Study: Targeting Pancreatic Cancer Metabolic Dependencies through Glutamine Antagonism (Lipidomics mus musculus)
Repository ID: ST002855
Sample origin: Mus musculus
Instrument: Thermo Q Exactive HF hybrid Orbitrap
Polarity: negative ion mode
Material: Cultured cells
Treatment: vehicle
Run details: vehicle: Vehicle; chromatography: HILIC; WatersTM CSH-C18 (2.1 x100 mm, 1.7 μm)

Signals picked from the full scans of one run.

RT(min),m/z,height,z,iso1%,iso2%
16.09,406.227,6.5e3,-,-,-
16.09,379.252,6.3e3,-,-,-
16.12,708.607,5.5e4,-,-,-
16.12,664.625,4.3e4,-,-,-
16.12,437.436,2.9e4,-,-,-
16.12,745.632,2.0e4,-,-,-
16.12,718.636,2.0e4,-,-,-
16.12,683.914,1.6e4,-,-,-
16.12,473.177,1.4e4,-,-,-
16.12,375.985,1.1e4,-,-,-
16.12,523.001,8.8e3,-,-,-
16.12,390.001,7.9e3,-,-,-
16.12,487.286,7.4e3,-,-,-
16.12,353.343,7.4e3,-,-,-
16.12,435.170,7.0e3,-,-,-
16.12,414.147,7.0e3,-,-,-
16.14,362.982,7.2e3,-,-,-
16.14,398.987,6.2e3,-,-,-
16.17,887.724,6.2e4,1,44,66
16.17,529.274,1.2e4,-,-,-
16.17,523.257,6.9e3,-,-,-
16.17,443.973,6.7e3,-,-,-
16.19,1562.376,3.0e4,1,79,-
16.19,914.724,1.9e4,1,62,-
16.19,865.667,9.8e3,-,-,-
16.21,862.692,6.8e4,1,51,-
16.21,888.708,6.8e4,1,61,15
16.21,691.589,2.3e4,-,-,-
16.21,387.027,2.0e4,-,-,-
16.21,655.583,1.8e4,-,-,-
16.21,652.609,1.1e4,-,-,-
16.21,733.601,1.0e4,-,-,-
16.21,970.710,7.8e3,-,-,-
16.21,469.029,7.1e3,-,-,-
16.21,391.154,7.1e3,-,-,-
16.23,848.676,6.6e4,1,52,-
16.23,875.696,6.5e4,1,46,-
16.23,864.663,6.7e3,-,-,-
16.23,718.612,6.6e3,-,-,-
16.25,808.615,4.6e4,1,46,-
